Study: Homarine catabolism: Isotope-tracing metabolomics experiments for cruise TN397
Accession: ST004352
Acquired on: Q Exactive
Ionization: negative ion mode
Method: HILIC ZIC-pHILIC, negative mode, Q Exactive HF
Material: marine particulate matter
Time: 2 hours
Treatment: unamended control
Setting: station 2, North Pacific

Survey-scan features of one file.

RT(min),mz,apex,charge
15.63,237.1244,4.5e4,-
15.65,138.0188,9.7e4,-
15.65,188.0937,5.9e4,-
15.65,119.0479,4.8e4,-
15.66,114.0550,5.1e4,-
15.69,61.0021,2.5e5,-
15.69,175.0243,1.8e5,-
15.69,61.0359,1.0e5,-
15.69,115.0055,4.8e4,-
15.72,61.0271,1.0e5,-
15.72,61.0369,6.8e4,-
15.72,215.0096,4.5e4,-
15.72,132.0387,4.4e4,-
15.74,100.9845,1.2e5,-
15.74,102.9876,5.0e4,-
15.75,87.0440,3.3e5,-
15.77,99.0553,4.6e4,-
15.80,228.0699,6.2e4,-
15.82,146.0463,6.2e4,-
15.82,156.9424,5.1e4,-
15.83,61.0166,4.6e5,-
15.83,240.8709,1.0e5,-
15.83,117.0911,6.2e4,-
15.83,89.9797,4.7e4,-
15.83,162.8928,4.7e4,-
15.83,117.0030,4.4e4,-
15.85,234.8722,7.0e4,-
15.86,237.8712,6.7e4,-
15.86,124.0586,5.4e4,-
15.86,168.0772,5.2e4,-
15.86,155.0355,4.8e4,-
15.86,386.0341,4.6e4,-
15.88,137.0348,2.1e5,-
15.88,202.0731,1.5e5,-
15.88,108.0386,1.2e5,-
15.88,178.0616,1.2e5,-
15.88,135.0667,1.1e5,-
15.88,225.0893,1.0e5,-
15.88,158.0464,9.9e4,-
15.88,185.0827,9.3e4,-
15.88,123.0302,7.5e4,-
15.88,80.0242,7.1e4,-
15.88,137.0541,6.8e4,-
15.88,204.0887,6.4e4,-
15.88,108.0444,5.7e4,-
15.88,229.0844,4.9e4,-
15.88,170.0465,4.8e4,-
15.88,156.0406,4.8e4,-
15.88,192.0775,4.8e4,-
15.88,217.0728,4.7e4,-
15.89,198.0782,1.8e5,-
15.89,140.0457,1.5e5,-
15.89,184.0624,1.3e5,-
15.89,94.0036,1.2e5,-
15.89,135.0303,1.2e5,-
15.89,201.0779,1.1e5,-
15.89,107.0369,1.0e5,-
15.89,183.0671,9.8e4,-
15.89,94.0400,9.0e4,-
15.89,159.0303,7.9e4,-
15.89,213.0892,7.1e4,-
15.89,66.0166,6.5e4,-
15.89,162.0302,5.5e4,-
15.89,93.0277,5.4e4,-
15.89,153.0662,5.4e4,-
15.89,119.0354,5.3e4,-
15.89,199.0735,5.1e4,-
15.89,108.0323,5.0e4,-
15.91,211.0735,5.6e4,-
15.93,239.8713,5.4e4,-
15.93,131.0435,5.1e4,-
15.93,180.0773,4.5e4,-
15.94,61.0166,5.5e5,-
15.94,238.8700,8.7e4,-
15.94,164.0653,4.6e4,-
15.96,82.9598,7.1e4,-
15.96,150.9587,5.4e4,-
15.97,126.0299,7.9e4,-
15.99,107.0240,4.8e5,-
15.99,61.0360,1.0e5,-
15.99,61.0271,9.4e4,-
15.99,214.0813,8.7e4,-
15.99,93.0447,8.0e4,-
15.99,169.0514,6.9e4,-
15.99,176.0572,6.0e4,-
15.99,85.0032,6.0e4,-
15.99,137.0711,6.0e4,-
15.99,125.0711,5.7e4,-
15.99,149.0348,5.6e4,-
15.99,112.0506,5.6e4,-
15.99,118.0037,4.9e4,-
15.99,147.0556,4.6e4,-
15.99,112.0030,4.5e4,-
16.00,127.0503,1.1e5,-
16.00,161.0826,1.1e5,-
16.00,85.0396,7.3e4,-
16.00,115.0045,4.7e4,-
16.02,122.0238,4.6e4,-
16.03,157.0114,5.1e4,-
16.05,99.0553,5.5e4,-
